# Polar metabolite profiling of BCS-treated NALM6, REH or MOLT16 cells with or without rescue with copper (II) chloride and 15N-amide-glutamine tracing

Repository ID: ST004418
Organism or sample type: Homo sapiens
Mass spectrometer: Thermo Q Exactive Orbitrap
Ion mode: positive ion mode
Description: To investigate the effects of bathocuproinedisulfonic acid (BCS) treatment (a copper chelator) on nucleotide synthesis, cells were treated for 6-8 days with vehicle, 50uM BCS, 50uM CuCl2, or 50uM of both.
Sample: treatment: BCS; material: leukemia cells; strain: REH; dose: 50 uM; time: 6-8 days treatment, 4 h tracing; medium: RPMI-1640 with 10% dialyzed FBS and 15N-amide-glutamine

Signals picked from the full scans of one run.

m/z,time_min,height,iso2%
342.102,10.67,1.1e5,-
261.036,10.67,1.0e5,-
420.318,10.67,1.0e5,-
457.303,10.67,8.8e4,-
347.059,10.70,1.6e5,-
663.452,10.70,1.0e5,-
595.202,10.72,7.1e5,-
146.165,10.72,1.4e5,-
229.199,10.72,1.0e5,-
88.022,10.72,9.5e4,-
280.065,10.75,2.7e5,-
134.027,10.75,1.1e5,-
332.143,10.75,7.8e4,-
95.060,10.77,6.7e5,-
383.118,10.77,4.2e5,-
112.087,10.77,2.8e5,-
295.076,10.77,2.7e5,-
427.108,10.77,1.4e5,-
245.056,10.77,1.2e5,-
385.112,10.77,8.6e4,-
129.102,10.77,8.4e4,-
320.079,10.77,7.7e4,-
598.000,10.80,7.1e5,15
531.158,10.80,1.4e5,-
294.129,10.80,1.3e5,-
517.130,10.80,1.2e5,-
318.128,10.80,1.2e5,-
447.135,10.80,9.2e4,-
460.119,10.80,7.7e4,-
385.026,10.82,4.1e5,-
289.066,10.82,2.5e5,-
474.098,10.82,1.5e5,-
507.102,10.82,1.3e5,-
336.139,10.82,1.2e5,-
394.077,10.82,1.2e5,-
150.998,10.82,1.1e5,-
391.035,10.82,1.0e5,-
325.063,10.82,8.4e4,-
430.108,10.85,4.6e5,-
446.093,10.85,3.8e5,-
277.079,10.85,2.9e5,-
389.129,10.85,2.8e5,-
274.081,10.85,2.4e5,-
392.129,10.85,2.3e5,-
250.055,10.85,1.3e5,-
280.113,10.85,1.1e5,-
342.042,10.87,1.8e5,-
464.234,10.87,1.2e5,-
330.064,10.87,1.1e5,-
472.129,10.87,9.2e4,-
281.139,10.87,7.9e4,-
158.165,10.87,7.6e4,-
313.028,10.90,4.5e5,-
228.050,10.90,1.2e5,-
277.054,10.90,1.1e5,-
566.126,10.90,1.1e5,-
161.056,10.90,1.0e5,-
322.112,10.90,1.0e5,-
318.092,10.92,5.3e5,-
476.115,10.92,1.6e5,-
346.075,10.92,1.3e5,-
362.068,10.95,5.2e5,-
318.080,10.95,4.0e5,-
376.133,10.95,1.3e5,-
279.081,10.95,1.2e5,-
467.100,10.95,1.1e5,-
512.161,10.95,8.4e4,-
346.123,10.97,4.5e5,-
288.082,10.97,1.4e5,-
291.047,10.97,1.4e5,-
123.100,10.97,8.5e4,-
294.100,10.97,8.1e4,-
389.079,11.00,6.0e5,-
484.129,11.00,4.6e5,-
385.086,11.00,2.2e5,-
333.092,11.00,1.5e5,-
385.037,11.00,1.2e5,-
363.102,11.00,9.8e4,-
200.056,11.00,8.1e4,-
128.071,11.00,8.0e4,-
328.076,11.02,1.6e5,-
332.080,11.02,9.9e4,-
253.045,11.02,9.4e4,-
163.072,11.02,8.0e4,-
448.119,11.04,7.0e5,-
229.045,11.04,5.5e5,-
236.076,11.04,5.1e5,-
338.071,11.04,4.4e5,-
340.069,11.04,1.7e5,-
370.096,11.04,1.6e5,-
534.121,11.04,1.5e5,-
450.135,11.04,1.2e5,-
364.086,11.04,1.1e5,-
377.117,11.04,1.0e5,-
428.082,11.04,9.8e4,-
468.022,11.04,9.2e4,-
459.088,11.04,8.8e4,-
175.072,11.04,8.7e4,-
183.040,11.04,7.8e4,-
348.055,11.07,7.2e5,-
274.055,11.07,4.0e5,-
239.066,11.07,3.9e5,-
282.081,11.07,3.4e5,-
424.108,11.07,2.1e5,-
403.097,11.07,1.7e5,-
323.079,11.07,1.5e5,-
380.081,11.07,1.4e5,-
243.061,11.07,1.3e5,-
302.049,11.07,1.2e5,-
154.098,11.07,1.2e5,-
412.096,11.07,1.1e5,-
216.018,11.07,8.3e4,-
481.130,11.07,8.3e4,-
331.076,11.09,9.1e5,-
405.008,11.09,6.0e5,-
258.060,11.09,3.2e5,-
461.104,11.09,2.3e5,-
286.055,11.09,1.8e5,-
590.040,11.09,1.7e5,-
746.096,11.09,1.6e5,-
627.946,11.09,1.4e5,-
335.059,11.09,1.3e5,-
410.072,11.09,1.3e5,-
190.071,11.09,1.3e5,-
254.087,11.09,1.2e5,-
194.085,11.09,1.1e5,-
426.089,11.09,1.0e5,-
436.106,11.09,9.4e4,-
202.181,11.09,8.9e4,-
137.035,11.09,8.3e4,-
193.054,11.09,8.2e4,-
328.087,11.09,8.2e4,-
584.088,11.12,5.0e5,-
288.070,11.12,3.9e5,-
310.076,11.12,3.0e5,-
180.051,11.12,3.0e5,-
479.114,11.12,2.8e5,-
408.079,11.12,2.6e5,-
533.965,11.12,2.3e5,-
422.035,11.12,2.1e5,-
222.061,11.12,1.9e5,-
422.092,11.12,1.4e5,-
191.019,11.12,1.3e5,-
244.045,11.12,1.2e5,-
398.091,11.12,1.1e5,-
258.079,11.12,1.1e5,-
176.056,11.12,9.2e4,-
81.999,11.12,8.9e4,-
172.061,11.12,8.9e4,-
171.040,11.12,8.8e4,-
97.991,11.12,7.7e4,-
236.124,11.14,6.1e5,-
442.062,11.14,4.6e5,-
423.032,11.14,4.1e5,-
589.009,11.14,4.0e5,53
344.107,11.14,4.0e5,-
336.103,11.14,3.4e5,-
275.039,11.14,2.6e5,-
759.969,11.14,2.5e5,57
292.066,11.14,1.9e5,-
97.029,11.14,1.9e5,-
547.001,11.14,1.7e5,-
466.029,11.14,1.4e5,-
305.049,11.14,1.3e5,-
376.086,11.14,1.3e5,-
574.990,11.14,1.3e5,-
261.060,11.14,1.2e5,-
298.056,11.14,8.5e4,-
246.985,11.17,6.1e5,-
334.076,11.17,5.8e5,-
314.107,11.17,4.6e5,-
232.014,11.17,2.8e5,-
252.071,11.17,1.7e5,-
200.041,11.17,1.5e5,-
139.018,11.17,1.4e5,-
348.091,11.17,1.3e5,-
536.119,11.17,1.3e5,-
304.050,11.17,1.2e5,-
430.029,11.17,1.2e5,-
229.199,11.17,1.0e5,-
305.060,11.17,1.0e5,-
476.100,11.17,8.3e4,-
279.070,11.17,8.1e4,-
137.059,11.17,7.6e4,-
317.060,11.19,4.3e5,-
158.027,11.19,3.5e5,-
551.955,11.19,1.5e5,-
600.058,11.19,1.2e5,-
441.065,11.19,1.2e5,-
315.081,11.19,1.1e5,-
480.098,11.19,1.0e5,-
321.057,11.19,9.7e4,-
138.056,11.22,5.3e5,-
352.086,11.22,3.8e5,-
348.069,11.22,2.4e5,-
407.128,11.22,2.1e5,-
364.065,11.22,1.4e5,-
178.951,11.22,1.2e5,-
262.056,11.22,1.1e5,-
311.053,11.22,1.1e5,-
